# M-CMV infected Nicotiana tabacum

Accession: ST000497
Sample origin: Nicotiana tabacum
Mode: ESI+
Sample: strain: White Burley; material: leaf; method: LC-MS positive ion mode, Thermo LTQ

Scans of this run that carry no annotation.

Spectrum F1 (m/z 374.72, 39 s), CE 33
290.81 100
206.95 2
301.25 1

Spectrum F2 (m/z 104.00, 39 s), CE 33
103.96 100

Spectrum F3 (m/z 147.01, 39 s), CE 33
129.97 100
100.96 2

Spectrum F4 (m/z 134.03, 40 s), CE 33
115.90 100
86.95 34
87.86 26
100.88 6
133.98 6
72.80 4
73.91 1

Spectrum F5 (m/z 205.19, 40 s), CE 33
187.10 100
170.09 36
186.09 10
169.37 6
187.94 4
168.58 2

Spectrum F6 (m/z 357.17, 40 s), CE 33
339.10 100
338.25 28
169.90 5
340.12 3

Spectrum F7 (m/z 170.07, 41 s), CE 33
152.06 100
77.88 58
73.84 21
151.17 16
140.90 8
153.03 8
122.96 6
133.95 6
102.11 6
88.96 4
55.83 3
142.08 3
78.83 3
124.94 2
132.99 2
123.97 2
156.09 2
87.86 2
170.08 2
99.13 1

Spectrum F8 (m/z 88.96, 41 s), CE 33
88.82 100
60.78 19

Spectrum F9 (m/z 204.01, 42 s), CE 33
186.03 100
168.99 27
185.12 15
158.06 12
168.26 10
186.96 4
114.03 4
174.10 3
174.98 2
159.13 2
156.99 1

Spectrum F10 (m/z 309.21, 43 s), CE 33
291.20 100
273.13 21
292.21 5
274.08 3
225.29 1

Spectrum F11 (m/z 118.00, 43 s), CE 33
117.94 100
99.91 52
86.87 11
100.97 5
99.02 1

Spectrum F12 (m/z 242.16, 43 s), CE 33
79.84 100

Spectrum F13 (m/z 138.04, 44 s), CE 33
137.94 100
118.91 7
90.95 2
108.81 1
119.92 1
81.01 1
94.99 1

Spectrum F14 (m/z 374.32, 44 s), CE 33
339.17 100
338.30 35
357.10 7
170.01 7
356.17 4
169.37 1
355.41 1
188.00 1
302.19 1

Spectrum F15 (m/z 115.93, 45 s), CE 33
115.81 100
69.86 40
96.99 1

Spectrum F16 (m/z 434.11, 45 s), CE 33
416.97 100
255.02 52
416.26 13
163.01 2

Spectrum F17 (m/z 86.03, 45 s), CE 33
85.87 100
84.87 1

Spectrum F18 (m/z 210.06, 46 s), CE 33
193.03 100

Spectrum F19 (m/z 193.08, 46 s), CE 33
146.97 100
156.87 84
174.88 15
164.74 9
138.91 4
128.92 4
94.93 1

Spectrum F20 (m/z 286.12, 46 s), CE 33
123.91 100
251.17 7
268.93 6

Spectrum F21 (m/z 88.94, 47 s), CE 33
88.92 100
60.93 16

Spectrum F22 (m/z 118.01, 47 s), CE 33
100.94 100
117.86 70
99.99 18
98.89 1

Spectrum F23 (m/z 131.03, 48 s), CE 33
114.00 100
130.93 17

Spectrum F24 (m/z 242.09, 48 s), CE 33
223.97 100
224.82 26
189.00 16
207.04 10
206.38 5

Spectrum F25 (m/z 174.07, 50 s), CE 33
128.05 100
83.90 23
128.99 18
111.90 15
157.10 6
174.12 5
156.01 4
69.89 4
84.95 2
155.01 2

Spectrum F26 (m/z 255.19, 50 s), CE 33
122.93 100

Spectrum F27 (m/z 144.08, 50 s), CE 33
83.89 100
143.99 31
124.95 4
84.96 3
126.91 2
125.86 1

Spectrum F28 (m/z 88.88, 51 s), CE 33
88.91 100
60.81 16

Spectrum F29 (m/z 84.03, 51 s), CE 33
83.91 100

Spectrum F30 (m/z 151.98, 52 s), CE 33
134.86 100
122.85 31
133.09 6
123.90 4
152.09 3
105.01 2
108.79 2
107.06 1

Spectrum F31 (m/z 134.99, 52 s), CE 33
88.85 100
106.64 40
134.98 16
116.93 13
115.89 7
88.02 5
102.00 2
73.98 1

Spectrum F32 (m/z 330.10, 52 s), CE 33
294.97 100
258.91 39
312.92 7
240.94 5
277.18 5
312.24 4
276.49 4
163.13 2
217.02 2
197.99 2

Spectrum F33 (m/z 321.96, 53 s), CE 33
277.99 100
259.85 1

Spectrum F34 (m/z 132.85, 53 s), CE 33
100.91 100
132.98 63
72.93 61
113.94 54
86.89 22
85.91 16
115.00 14
104.88 7
103.73 5
73.83 4
100.19 3
85.06 2
74.93 2
76.01 2
90.09 1
96.95 1

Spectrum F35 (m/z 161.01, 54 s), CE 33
129.88 100
160.97 28
131.92 3
144.04 3
132.89 3
131.04 3
143.01 2
118.03 2
146.01 2
86.93 1
141.99 1

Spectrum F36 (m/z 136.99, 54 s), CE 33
135.86 100
136.95 10

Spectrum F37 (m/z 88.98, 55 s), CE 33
88.94 100
60.90 21

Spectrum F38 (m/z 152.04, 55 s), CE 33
134.92 100
152.00 51
123.02 37
124.01 9
133.98 7
132.76 6
106.83 3
108.82 3
135.83 2
88.87 2
109.93 2
149.98 1

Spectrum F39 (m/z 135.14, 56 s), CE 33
88.83 100
106.90 39
116.90 16
115.75 9
117.91 4
118.96 3
106.14 3
73.97 2
102.09 2
87.91 1
103.09 1
73.00 1
94.01 1
93.31 1

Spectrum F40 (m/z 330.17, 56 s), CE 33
295.05 100
258.97 23
313.04 9
276.86 6
312.28 3
162.81 3
241.16 2
197.93 2
217.10 2
135.99 1
